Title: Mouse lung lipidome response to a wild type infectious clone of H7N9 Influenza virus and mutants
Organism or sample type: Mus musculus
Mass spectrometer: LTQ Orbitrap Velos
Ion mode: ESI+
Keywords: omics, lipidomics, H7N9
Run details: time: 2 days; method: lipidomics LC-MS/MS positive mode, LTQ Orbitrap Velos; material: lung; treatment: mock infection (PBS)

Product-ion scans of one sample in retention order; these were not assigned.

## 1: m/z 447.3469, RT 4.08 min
141.0822  72
149.0293  7
167.0231  5
289.1059  100
307.1364  40
311.3758  5
334.2364  6
340.9872  4
384.3521  8
415.0526  6
429.3440  19
430.1351  13
431.0838  84
432.0512  5

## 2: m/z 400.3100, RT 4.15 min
255.1083  5
256.1104  7
301.1805  17
319.2319  23
337.1757  100
355.1600  7
382.2802  14
383.2704  6

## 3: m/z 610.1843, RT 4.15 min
149.0451  25
221.0843  31
222.0841  16
239.0953  17
281.0516  13
282.0516  12
285.0093  28
286.0104  19
299.0616  15
300.0623  14
355.0699  74
356.0707  100
401.9853  14
416.0375  12

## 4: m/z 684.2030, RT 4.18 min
149.0449  31
167.0555  10
221.0844  35
225.0430  31
239.0952  19
281.0508  14
285.0096  21
299.0623  13
341.0179  81
355.0699  57
359.0287  100
400.9851  9
429.0891  34
475.0004  7

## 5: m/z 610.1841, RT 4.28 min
149.0450  16
221.0843  26
239.0950  14
281.0514  16
285.0100  29
299.0620  18
344.9762  5
355.0700  100
400.9854  10
415.0366  10
418.9955  5

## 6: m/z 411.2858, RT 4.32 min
247.1039  12
310.2525  8
324.7155  13
347.2883  10
348.2513  26
351.1192  20
353.2524  9
355.2643  8
363.1583  18
366.2974  56
369.1180  41
370.1910  14
393.3381  100
394.1737  56

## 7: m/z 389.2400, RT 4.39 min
185.0637  5
199.0783  18
243.1376  8
288.1718  100
314.1718  7
357.1844  12

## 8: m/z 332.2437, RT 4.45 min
85.0106  34
145.0515  48
146.0826  13
153.0704  17
172.0862  14
255.1213  30
256.2057  44
273.1888  50
274.1275  100
275.2568  11
288.1877  14
291.2400  18
315.1086  83
316.0726  12

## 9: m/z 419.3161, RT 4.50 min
127.1057  77
149.0149  14
166.9655  7
265.2904  8
275.0812  100
293.0929  31
338.1102  6
356.2955  9
361.2708  7
374.2419  7
376.9747  5
387.3141  11
401.2324  24
402.1059  8

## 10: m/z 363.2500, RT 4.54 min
99.0493  33
148.9480  17
247.1160  100
265.1486  23
318.1936  6
321.9061  6
327.2349  8
345.1848  42
346.3216  13

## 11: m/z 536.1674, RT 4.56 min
147.0656  4
149.0451  58
167.0556  11
221.0844  12
223.0636  11
239.0945  5
281.0516  80
299.0623  100
326.9656  6
341.0184  10
344.9767  24
359.0291  14
415.0373  44

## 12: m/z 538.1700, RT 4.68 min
149.0450  100
151.0418  26
167.0550  18
221.0849  14
281.0515  64
282.0523  31
283.0489  66
299.0620  86
300.0627  38
301.0594  98
344.9751  15
346.9742  35
361.0273  15
417.0345  67

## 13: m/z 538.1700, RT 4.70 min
281.0417  8
282.0439  5
283.0064  11
505.1385  37
520.2004  8
521.1584  100

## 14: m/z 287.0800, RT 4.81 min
177.0110  100
213.7991  6
227.1470  7
229.1054  6
242.1925  13
255.2245  6
259.2348  6
269.2057  50
270.2134  9

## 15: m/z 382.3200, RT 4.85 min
103.0937  100
175.0623  55
185.1925  5
245.2750  5
246.1716  5
301.1615  7
311.2470  8
319.2494  29
324.1330  6
325.3511  5
337.2892  62
350.2372  8
364.1548  65
365.3601  29

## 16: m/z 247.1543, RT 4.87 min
157.0271  16
159.0066  8
171.0176  7
201.0171  32
203.0327  100
204.0164  5
204.0379  5
215.0644  4
215.1179  13

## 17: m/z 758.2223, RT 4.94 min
149.0452  62
167.0561  10
184.0732  21
221.0844  38
225.0440  28
239.0959  21
281.0516  69
299.0624  100
341.0180  42
344.9784  18
355.0708  37
359.0294  62
415.0372  49
429.0891  13

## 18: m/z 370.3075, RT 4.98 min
194.9690  22
207.1498  16
292.1209  8
293.0652  21
307.1686  21
310.1991  11
325.1988  100
328.0512  9
328.9852  48
334.1304  10
338.1884  10
352.1899  44
353.1517  52
355.1580  14

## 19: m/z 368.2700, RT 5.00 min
99.0294  6
117.0508  11
233.0922  37
305.1378  6
323.1637  100
327.1299  6
350.1713  20
351.2509  7

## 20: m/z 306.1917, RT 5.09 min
187.0490  10
197.0825  7
217.0598  7
229.1439  8
232.9921  14
243.1097  26
247.1487  9
249.1996  9
258.0182  8
261.0856  100
261.8753  7
264.0039  7
288.1943  54
289.1871  40

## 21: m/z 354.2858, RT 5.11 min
103.0289  100
175.0441  68
309.2137  15
336.2296  16
337.3152  35

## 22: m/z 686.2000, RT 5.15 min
283.1735  5
341.1806  9
342.1182  5
343.0875  11
355.1452  14
356.0485  5
357.0980  24
429.1891  51
430.1710  39
431.0790  100
431.9214  4
623.5140  9
654.4797  15
668.7441  7

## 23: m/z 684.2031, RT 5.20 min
149.0452  26
221.0849  32
223.0628  6
225.0432  27
239.0949  17
281.0521  12
285.0100  18
299.0620  14
341.0186  59
355.0703  57
359.0292  100
400.9864  12
418.9952  8
429.0890  33

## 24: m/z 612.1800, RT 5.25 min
149.0452  21
221.0845  25
239.0953  17
281.0526  19
283.0489  11
285.0106  27
287.0070  23
299.0620  14
301.0598  12
355.0703  64
356.0710  36
357.0681  100
402.9833  11
417.0362  11

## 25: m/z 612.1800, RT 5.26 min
281.0581  7
283.0471  5
355.0303  63
356.0506  38
357.0689  100
371.0124  6
373.1393  9
579.1522  6
595.1879  9

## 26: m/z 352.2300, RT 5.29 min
289.0999  22
307.0659  100
334.1646  15
335.1293  6

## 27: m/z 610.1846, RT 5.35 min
149.0451  16
221.0847  27
239.0950  13
266.9990  4
281.0516  16
285.0103  30
299.0623  18
344.9763  5
355.0706  100
400.9855  10
415.0373  9
418.9963  7

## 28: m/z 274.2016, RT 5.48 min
98.9753  10
106.0864  6
106.8444  5
116.9684  8
117.9713  7
173.1282  15
196.1115  11
201.0170  15
201.0453  15
203.0325  100
214.0841  9
219.0583  9
227.7680  5
231.0635  12

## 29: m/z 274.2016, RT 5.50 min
155.0317  5
173.1751  5
173.9153  4
201.2348  5
203.0057  59
211.1672  10
228.2345  4
229.1379  50
232.0369  6
233.1219  21
239.1391  9
246.0323  4
256.0898  30
257.1481  100

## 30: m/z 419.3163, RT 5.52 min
71.0818  8
127.0648  74
149.0799  17
275.1581  100
293.1845  52
356.3444  14
359.1281  5
361.1341  9
374.3307  14
375.3796  4
384.2072  5
387.2496  12
401.1887  36
402.2893  15

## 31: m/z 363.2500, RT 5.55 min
99.1255  35
148.9918  17
247.0249  100
265.2084  22
302.9569  7
331.1662  8
345.1510  42
346.1436  20

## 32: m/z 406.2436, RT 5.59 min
111.0173  11
123.1158  15
276.2668  66
307.2373  29
325.2694  36
343.2221  60
359.6644  13
361.2576  71
362.1631  12
365.0115  11
371.2721  10
374.2643  28
388.2708  100
389.1956  32

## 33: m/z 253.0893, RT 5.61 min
151.1608  4
153.1913  5
155.1242  6
175.0389  9
177.0316  7
195.0596  18
197.1714  15
211.0925  4
217.1969  13
235.2162  100
236.0996  5

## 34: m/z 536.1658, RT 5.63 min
149.0452  56
167.0556  11
221.0846  12
223.0640  10
225.0428  4
239.0954  5
281.0517  75
299.0624  100
326.9660  7
341.0187  8
344.9769  22
359.0297  15
415.0374  46

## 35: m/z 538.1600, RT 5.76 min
281.0857  9
282.0553  5
282.9663  14
505.0753  32
520.4973  13
521.1479  100

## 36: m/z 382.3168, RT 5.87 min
103.0264  100
174.9992  48
283.2146  6
309.2127  6
319.1454  15
323.2224  6
327.0237  5
336.2957  12
337.2016  49
337.9946  5
340.1921  5
347.1948  5
364.1889  55
365.2505  17

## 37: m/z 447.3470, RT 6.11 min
99.0636  16
141.1013  91
148.9870  8
289.1904  100
307.2404  38
343.1703  5
384.2885  7
402.4796  9
425.0114  8
429.3954  16
431.0290  98
439.0038  4

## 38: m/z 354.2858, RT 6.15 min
103.0426  100
175.0366  68
309.1712  8
337.2354  33

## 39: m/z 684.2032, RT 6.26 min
149.0449  27
221.0843  34
225.0431  31
239.0942  13
281.0516  13
285.0097  23
299.0624  16
341.0185  56
355.0702  62
359.0289  100
400.9855  10
418.9971  6
429.0889  34
475.0021  5

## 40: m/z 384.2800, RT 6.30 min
85.0597  19
103.0344  43
121.1276  16
163.0584  62
175.0469  34
187.0204  23
205.1104  19
307.2248  31
321.1338  17
325.2614  24
337.2186  50
339.1904  100
366.3555  23
367.3178  20

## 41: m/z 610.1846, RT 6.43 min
149.0450  16
167.0557  4
221.0843  26
239.0952  12
266.9988  5
281.0516  13
285.0098  29
299.0621  20
344.9779  4
355.0700  100
400.9847  11
415.0365  9
418.9943  5

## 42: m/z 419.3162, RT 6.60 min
85.0574  20
127.0778  52
148.9987  12
265.2378  7
275.0226  100
293.0538  34
374.1846  25
376.3579  5
378.8853  4
383.0400  9
401.1896  24
402.3428  9
411.0186  5

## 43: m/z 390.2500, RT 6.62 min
327.2383  6
345.1627  11
372.2241  100
373.2013  22

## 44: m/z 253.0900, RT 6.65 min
135.1102  5
155.1283  7
168.9729  5
175.0724  9
193.1288  8
195.0305  22
207.2208  7
210.9781  38
217.1711  21
235.1461  100

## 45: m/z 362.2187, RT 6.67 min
99.1226  31
148.9608  25
247.1336  100
265.0780  14
305.3027  6
318.0231  7
327.3694  4
345.2241  21
346.0034  7

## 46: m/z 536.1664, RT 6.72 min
147.0661  4
149.0452  60
167.0557  14
221.0845  13
223.0641  9
225.0433  5
239.0954  5
281.0517  80
299.0624  100
326.9663  7
341.0185  10
344.9769  27
359.0292  16
415.0375  41

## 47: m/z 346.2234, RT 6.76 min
113.0514  81
216.1876  5
283.1651  13
301.1016  100
328.2245  11
329.2311  15

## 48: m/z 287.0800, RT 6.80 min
177.0324  100
178.0769  6
213.1987  6
226.9458  17
242.0859  14
244.9048  10
269.2429  45
270.1910  13

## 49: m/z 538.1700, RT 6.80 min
149.0450  82
151.0420  23
167.0552  15
221.0846  16
223.0637  12
281.0513  60
282.0515  21
283.0486  78
299.0619  74
300.0623  38
301.0591  100
346.9745  32
361.0266  14
417.0353  81

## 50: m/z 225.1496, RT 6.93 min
111.1301  7
113.0967  7
123.0417  8
141.1867  8
151.0346  8
153.0329  25
165.1343  8
167.0639  7
179.1466  25
183.0207  7
189.1833  20
197.1298  9
207.1091  100
208.9493  6

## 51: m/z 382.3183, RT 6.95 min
103.0436  100
175.0503  58
319.2950  8
322.0283  8
336.3771  8
337.1900  32
338.0735  4
347.3260  7
354.2614  5
364.2701  35
365.3362  28

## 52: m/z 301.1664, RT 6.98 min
113.0788  8
217.1376  7
240.2869  100
241.9988  12
245.2366  14
255.1398  22
256.2985  29
257.0425  27
259.2942  7
259.9768  23
269.0995  7
273.3148  9
283.2833  55
284.1128  26

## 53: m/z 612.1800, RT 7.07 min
149.0450  26
221.0842  28
239.0951  13
281.0510  14
285.0098  23
286.0104  11
287.0074  18
299.0627  16
301.0600  11
355.0703  61
356.0717  33
357.0681  100
402.9833  13
417.0359  11

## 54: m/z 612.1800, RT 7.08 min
221.0081  5
281.1452  6
283.0365  4
355.0402  49
356.0471  32
357.0316  100
373.1434  7
427.3446  6
579.1104  13
594.5587  8
595.2351  12

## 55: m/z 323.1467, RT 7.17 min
181.1808  4
249.2571  5
251.2263  11
263.2055  13
267.1152  4
277.2833  15
278.1784  16
279.1638  11
281.1769  7
287.2194  15
291.2414  6
305.1180  100
314.2586  6

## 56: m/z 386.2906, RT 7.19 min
85.0590  22
109.0626  16
145.0398  25
165.1726  32
183.0715  86
225.1739  13
243.2557  9
309.2977  11
323.2563  50
327.3108  71
328.0926  11
341.1110  100
368.1709  15
369.1487  23

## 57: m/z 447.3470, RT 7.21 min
141.1023  70
148.9397  9
288.0325  10
289.1667  100
289.8695  5
307.2006  26
359.8639  4
384.3123  8
387.1583  6
402.2230  10
429.2798  21
430.2553  4
431.0820  90

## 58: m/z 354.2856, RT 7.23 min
103.0609  100
175.0638  71
309.2558  9
336.3087  9
337.2198  33

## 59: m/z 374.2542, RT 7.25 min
153.0676  7
171.0899  7
227.1461  12
269.2969  8
293.2963  17
295.1997  12
311.1775  90
329.1057  100
330.1227  7
342.2985  14
343.3026  7
356.2921  37
357.2130  51
358.0735  16

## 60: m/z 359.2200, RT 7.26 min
159.1379  36
234.2953  38
241.1280  39
270.9988  37
283.1447  80
285.1220  53
299.8968  35
327.1326  100

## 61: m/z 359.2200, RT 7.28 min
283.1516  10
296.1481  6
299.1003  7
301.1111  7
313.2000  18
314.1805  100
314.9485  5
315.8115  4
317.8825  6
318.8645  5
327.1490  25
341.1591  29
342.1764  17

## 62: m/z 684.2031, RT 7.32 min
149.0450  27
167.0558  5
221.0845  35
225.0434  31
239.0951  16
281.0521  12
285.0103  18
299.0628  16
341.0186  67
355.0703  61
359.0291  100
400.9846  13
429.0893  38
475.0059  5

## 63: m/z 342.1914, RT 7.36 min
279.0500  19
282.3455  5
283.2262  21
297.1842  100
297.9343  9
324.2442  13
325.3042  12

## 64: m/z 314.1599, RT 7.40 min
205.1375  10
206.1594  22
225.1407  20
239.2311  6
251.0900  8
254.2540  10
269.2267  100
272.1235  5
278.3048  6
279.3335  8
282.2340  12
286.3138  6
296.3047  27
297.2357  77

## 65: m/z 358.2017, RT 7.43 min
295.1464  13
313.1489  100
340.3089  6
341.2355  11

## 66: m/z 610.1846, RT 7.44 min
149.0450  17
221.0844  28
239.0949  14
266.9992  5
281.0516  15
285.0100  30
299.0620  18
344.9765  5
355.0703  100
400.9852  12
415.0371  8
418.9957  6

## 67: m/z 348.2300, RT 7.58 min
113.0523  45
114.0608  16
114.9846  20
185.2162  5
243.1888  4
267.2164  10
285.0512  18
288.1155  5
302.1398  11
303.1443  100
317.2564  5
330.2544  35
331.1949  13

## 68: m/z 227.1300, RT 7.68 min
83.1065  45
155.0786  100
169.1517  5
181.1263  8
191.2081  16
209.1385  57

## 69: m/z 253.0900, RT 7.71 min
137.0551  7
151.1165  7
159.0707  4
161.1452  8
165.1422  5
175.0436  7
177.0009  7
193.1062  11
195.0598  32
197.1812  16
207.1772  16
210.9841  42
217.1759  13
235.0950  100

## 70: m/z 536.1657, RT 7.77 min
147.0659  4
149.0451  62
167.0556  13
221.0848  12
223.0638  10
239.0949  7
281.0515  80
299.0622  100
326.9655  8
341.0182  11
344.9767  26
359.0291  15
415.0373  36

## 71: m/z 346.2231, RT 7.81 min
113.0892  58
165.1638  6
265.1968  6
283.1412  19
301.1117  100
328.1973  25
329.1721  33

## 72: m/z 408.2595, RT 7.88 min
97.0938  9
99.0813  13
141.0897  13
155.1557  10
157.1429  11
202.1421  9
278.1916  12
345.1872  36
349.2462  15
363.2422  100
364.0423  11
377.2146  10
390.3086  83
391.2966  19

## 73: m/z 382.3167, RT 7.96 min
103.0209  100
175.0258  50
256.1351  4
336.3351  9
337.2022  28
338.0231  5
364.3817  28
365.3029  14

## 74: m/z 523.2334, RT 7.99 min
311.2388  18
317.1422  18
377.2839  18
447.4018  21
460.3371  31
463.3451  28
465.2579  80
466.2668  19
478.0594  76
491.3225  22
504.3475  64
505.4293  100
506.5568  24
512.1238  19

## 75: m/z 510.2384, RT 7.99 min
117.0103  6
181.0258  5
313.1202  5
321.0290  9
331.1309  100
369.1831  12
377.0918  49
387.1935  49
409.1178  14
433.1542  82
447.1685  4
465.1803  14

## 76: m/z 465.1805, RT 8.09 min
258.9616  8
387.1800  67
409.0865  33
433.1479  100
434.0676  5
447.1591  5
448.1566  5

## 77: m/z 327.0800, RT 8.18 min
175.0157  11
250.9674  100
309.1266  18

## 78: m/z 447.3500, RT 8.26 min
99.0499  10
141.0919  32
149.0479  4
289.1270  41
307.1541  21
391.0962  100
392.1562  11
402.3756  5
429.1274  5
430.2736  4
431.0836  48

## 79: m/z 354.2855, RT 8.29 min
103.0429  100
175.0278  67
309.1600  8
336.3212  12
337.1653  39

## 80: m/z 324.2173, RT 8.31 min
279.1877  100
306.1785  18
307.1195  19

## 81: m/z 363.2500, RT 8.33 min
99.0624  45
148.9558  19
233.1438  6
247.0602  100
265.1534  20
281.0478  5
303.1989  4
321.1227  5
331.1202  5
345.1779  35
346.0891  8

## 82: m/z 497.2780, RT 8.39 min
111.1219  84
339.2163  15
371.2667  14
401.2073  29
409.1824  22
419.2685  69
434.2809  17
441.1631  50
447.2836  20
452.4065  46
465.3227  23
479.3540  100
480.3200  23
489.3753  15

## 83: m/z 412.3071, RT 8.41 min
85.1183  13
121.0423  13
145.0579  27
175.1723  13
191.1579  58
215.1854  19
251.2231  23
335.4029  20
349.2801  37
353.2114  40
367.1481  100
370.3501  14
376.1614  15
394.2851  51

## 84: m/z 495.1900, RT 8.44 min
127.0156  19
175.0159  5
179.0466  14
181.0260  62
195.0417  15
209.0576  7
227.0466  11
255.1701  11
257.0583  8
283.1093  24
313.1201  78
369.1830  100
439.1283  79
495.1903  34

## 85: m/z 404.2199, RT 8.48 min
113.0024  9
156.9830  6
205.0982  6
227.0677  6
274.1970  8
323.1888  12
325.3254  8
330.2391  13
341.1955  100
344.1911  13
359.1005  67
369.3060  5
386.1152  37
387.2318  35

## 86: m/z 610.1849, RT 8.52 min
149.0450  16
221.0844  28
239.0951  14
266.9989  4
281.0515  13
285.0099  31
299.0621  20
344.9770  5
355.0702  100
400.9852  12
415.0371  10
418.9956  7

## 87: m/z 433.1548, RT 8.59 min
279.2405  6
321.0203  12
322.0051  7
322.9832  7
336.2166  5
371.2053  9
377.1305  12
378.1330  20
388.1398  21
389.2137  100
390.3474  36
416.1987  6

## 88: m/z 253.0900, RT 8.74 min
165.1263  5
174.9493  6
193.1135  16
195.0190  30
197.1583  11
207.1980  16
209.1182  5
210.9642  38
211.7667  4
217.2698  17
225.1782  8
235.1582  100

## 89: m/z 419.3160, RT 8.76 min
71.1017  9
127.0070  75
148.8701  13
245.0467  8
265.2275  17
275.0773  100
293.1744  29
301.0626  31
356.1929  8
374.2627  8
374.9918  7
384.0178  9
401.2303  29
401.9978  14

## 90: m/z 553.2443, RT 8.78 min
221.1579  12
359.3665  11
401.3817  12
420.3076  11
455.4222  25
465.1087  27
466.1847  22
490.3527  22
495.2012  100
508.1279  23
509.2215  11
510.3475  16
534.8654  27
535.7864  59

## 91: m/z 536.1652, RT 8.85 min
147.0656  4
149.0450  58
167.0555  12
221.0845  12
223.0636  10
225.0429  4
239.0952  6
281.0515  76
299.0622  100
326.9657  6
341.0183  10
344.9768  26
359.0291  14
415.0371  40
